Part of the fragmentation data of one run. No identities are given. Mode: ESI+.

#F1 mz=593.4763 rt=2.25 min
{"ions": [[531.2697,16.8],[576.3282,19.1],[589.3240,100.0],[589.4278,9.7],[593.4700,8.4]]}

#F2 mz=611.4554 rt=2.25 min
{"ions": [[279.2294,2.1],[313.2032,4.0],[331.2132,5.7],[531.2712,17.3],[551.4279,8.1],[558.4522,4.6],[576.3265,18.5],[576.4673,4.4],[589.3229,100.0],[589.4319,9.6],[593.4686,15.5],[594.4774,4.8]]}

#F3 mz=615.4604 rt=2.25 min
{"ions": [[313.2032,5.6],[331.2126,6.5],[337.2339,4.0],[531.2694,11.5],[551.4308,7.4],[558.4567,5.0],[576.3292,13.9],[576.4654,6.3],[589.3226,78.6],[589.4257,9.5],[593.4702,9.6],[594.4830,5.4],[611.4174,3.2],[615.4557,100.0]]}

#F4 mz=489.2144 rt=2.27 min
{"ions": [[151.0954,24.2],[313.2046,8.9],[321.0262,12.6],[331.2136,11.1],[333.2970,14.5],[336.2514,7.6],[350.3260,11.3],[355.2500,6.8],[355.2805,100.0],[373.2606,6.1],[377.0889,28.9],[422.3792,9.2],[433.1548,18.6],[489.2108,14.3]]}

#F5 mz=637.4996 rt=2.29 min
{"ions": [[415.2527,20.2],[559.4681,4.2],[573.4122,6.3],[577.4799,7.7],[595.4909,5.0],[628.4952,100.0],[633.4500,99.1],[637.4985,21.7]]}

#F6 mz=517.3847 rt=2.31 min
{"ions": [[147.1171,5.5],[184.0725,41.5],[239.1603,10.0],[283.1675,10.9],[301.2099,9.1],[321.2409,10.3],[383.1982,100.0],[383.3333,28.4],[478.3263,14.4],[479.3949,8.4],[496.3386,90.8],[496.3806,10.7],[496.4173,16.8],[517.3823,71.8]]}

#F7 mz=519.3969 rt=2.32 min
{"ions": [[184.0715,28.5],[237.1450,17.0],[239.1597,19.8],[283.1714,14.8],[301.2142,10.8],[303.2250,7.3],[321.2372,11.2],[383.1958,73.1],[383.3289,35.3],[478.3229,10.0],[496.3391,100.0],[496.4183,14.2],[517.3821,79.8],[519.4025,34.7]]}

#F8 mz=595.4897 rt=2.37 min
{"ions": [[133.0848,2.3],[177.1105,2.7],[327.2013,34.2],[391.3565,2.1],[435.3452,2.4],[523.4211,7.7],[540.4457,100.0],[559.4716,6.9],[560.4758,5.4],[577.4802,12.6],[578.4863,2.3],[595.4885,9.6]]}

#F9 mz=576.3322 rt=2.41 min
{"ions": [[119.0853,20.0],[133.0640,8.5],[235.1465,6.4],[263.1254,11.2],[311.2531,4.2],[331.1443,6.0],[352.3173,4.9],[397.1988,11.7],[411.1769,5.6],[489.2804,11.5],[531.2703,100.0],[548.2914,6.8],[548.3527,31.5],[576.3294,15.0]]}

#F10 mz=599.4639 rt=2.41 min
{"ions": [[263.1255,3.7],[352.3222,2.7],[397.2034,5.3],[411.1732,3.2],[482.3189,2.3],[489.2791,3.7],[531.2711,41.6],[548.3008,3.5],[548.3568,15.8],[576.3247,6.6],[576.4562,2.6],[589.3228,28.7],[589.4249,100.0],[599.4604,22.1]]}

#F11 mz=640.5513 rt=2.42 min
{"ions": [[279.2307,6.9],[337.2334,4.3],[531.2698,35.0],[548.3530,12.9],[559.4699,3.8],[576.3306,9.4],[577.4744,9.5],[580.4872,4.7],[589.3200,22.6],[589.4250,84.1],[598.4969,3.8],[599.4569,36.8],[615.4550,100.0],[640.5454,57.0]]}

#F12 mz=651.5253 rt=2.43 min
{"ions": [[184.0715,13.9],[279.2298,10.0],[531.2705,35.7],[548.3578,11.2],[559.4639,9.6],[577.4752,23.4],[589.3232,22.1],[589.4270,70.0],[595.4854,6.1],[599.4617,34.6],[615.4534,99.1],[640.4534,62.7],[640.5452,100.0],[651.5242,10.5]]}

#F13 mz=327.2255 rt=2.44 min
{"ions": [[152.0611,4.0],[153.0683,3.4],[159.1183,11.6],[168.0551,2.4],[171.0728,2.4],[189.0441,1.9],[291.2010,4.7],[321.2012,13.2],[321.2255,4.9],[325.3003,3.3],[327.2258,100.0]]}

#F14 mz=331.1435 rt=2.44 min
{"ions": [[149.0242,3.2],[150.0252,3.3],[159.1250,6.7],[220.1216,11.6],[235.1486,10.2],[251.0392,3.2],[321.2996,3.6],[326.3014,2.4],[326.3409,100.0],[327.2283,70.5],[327.2550,8.4],[327.3434,28.6]]}

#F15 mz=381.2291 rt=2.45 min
{"ions": [[220.1241,12.5],[235.1511,13.5],[236.1144,5.3],[321.2053,10.0],[326.3386,100.0],[327.0696,4.0],[327.2256,40.7],[327.3424,29.1],[331.1430,8.4],[331.1588,4.0],[339.2214,78.0],[357.2255,3.3],[357.2411,7.6],[381.2275,10.4]]}

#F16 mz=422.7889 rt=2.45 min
{"ions": [[220.1236,8.7],[235.1479,7.3],[321.2060,8.4],[326.3409,78.7],[327.2272,39.6],[327.3434,17.0],[331.1465,13.6],[331.1749,5.7],[339.2192,100.0],[340.2256,4.3],[357.2296,14.7],[379.2451,4.2],[381.2651,34.5],[399.2798,15.6]]}

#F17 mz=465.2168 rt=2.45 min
{"ions": [[220.1231,7.4],[235.1480,17.0],[237.1638,6.5],[326.3399,41.1],[327.0840,9.0],[327.2267,22.2],[327.3434,13.1],[331.1440,14.8],[339.2223,36.9],[369.3011,7.6],[379.2508,4.6],[381.2662,38.4],[411.1706,8.7],[428.3724,100.0]]}

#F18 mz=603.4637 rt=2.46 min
{"ions": [[321.2101,5.6],[326.3402,3.6],[339.2202,15.1],[357.2299,3.1],[381.2650,3.5],[428.3690,7.9],[472.3086,3.0],[503.2514,12.9],[531.2708,4.3],[531.3859,5.8],[545.4012,100.0],[562.3246,66.4],[562.3820,4.8],[603.4680,11.8]]}

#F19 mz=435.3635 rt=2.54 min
{"ions": [[133.0860,6.2],[149.0229,10.8],[151.0947,2.8],[177.1108,7.3],[195.1222,100.0],[239.1471,4.5],[251.0473,2.8],[391.2786,5.6],[391.3122,3.0],[391.3419,41.2],[408.3679,31.6],[417.3290,3.1]]}

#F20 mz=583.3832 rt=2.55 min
{"ions": [[219.1745,100.0],[457.3504,18.7],[525.3734,3.0],[583.3852,54.2]]}

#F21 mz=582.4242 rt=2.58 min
{"ions": [[133.0861,10.7],[177.1118,10.2],[184.0720,4.8],[283.1743,5.6],[327.2005,50.8],[341.3026,17.0],[454.3956,9.4],[464.3142,5.5],[469.4051,4.7],[482.3201,21.0],[505.4231,5.7],[523.4250,12.4],[524.3666,17.3],[540.4452,100.0]]}

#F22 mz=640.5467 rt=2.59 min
{"ions": [[337.0237,8.7],[393.0851,7.7],[469.1160,4.9],[525.1778,25.3],[581.2417,72.7],[617.4705,9.3],[637.3032,100.0]]}

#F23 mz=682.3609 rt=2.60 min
{"ions": [[525.1776,4.0],[581.2393,13.8],[637.3024,19.1],[659.2848,64.6],[682.3602,100.0]]}

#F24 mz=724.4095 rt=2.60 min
{"ions": [[88.1131,32.5],[525.1767,2.1],[581.2388,12.2],[637.3013,17.9],[659.2845,22.0],[682.3598,67.1],[695.3549,96.4],[724.4083,100.0]]}

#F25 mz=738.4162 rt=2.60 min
{"ions": [[102.1272,11.2],[581.2393,8.8],[637.3021,16.7],[659.2847,17.2],[682.3591,40.2],[695.3544,71.5],[724.4055,100.0],[738.4200,39.2]]}

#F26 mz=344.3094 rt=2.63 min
{"ions": [[58.0669,5.6],[152.0606,3.1],[153.0696,1.6],[168.0605,1.3],[233.0344,3.6],[251.0439,2.6],[268.3001,14.5],[291.3154,0.8],[309.2426,1.1],[327.0025,1.0],[327.0775,30.8],[327.2020,1.8],[327.3243,0.9],[344.3064,100.0]]}

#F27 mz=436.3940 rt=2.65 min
{"ions": [[133.0862,2.4],[149.0221,3.0],[195.1213,21.3],[233.0362,2.7],[268.3010,12.2],[327.0780,29.8],[344.3070,100.0],[391.3392,6.7],[436.3985,80.7]]}

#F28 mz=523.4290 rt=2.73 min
{"ions": [[184.0724,40.0],[185.0745,7.6],[237.1829,6.0],[279.2325,4.0],[403.2074,8.4],[459.4171,3.3],[469.4002,24.1],[470.4006,8.5],[487.4128,24.0],[488.4093,6.2],[505.4218,97.6],[506.3576,7.5],[506.4201,12.5],[523.4326,100.0]]}

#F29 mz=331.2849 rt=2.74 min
{"ions": [[55.0592,15.7],[57.0715,97.8],[67.0560,23.1],[95.0844,11.5],[137.1306,24.8],[150.0254,37.5],[239.2330,36.4],[313.2659,87.5],[313.2814,100.0],[331.2887,51.4]]}

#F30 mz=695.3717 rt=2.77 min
{"ions": [[59.0625,15.2],[659.2833,100.0]]}

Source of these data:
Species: Homo sapiens
Material: plasma
Project: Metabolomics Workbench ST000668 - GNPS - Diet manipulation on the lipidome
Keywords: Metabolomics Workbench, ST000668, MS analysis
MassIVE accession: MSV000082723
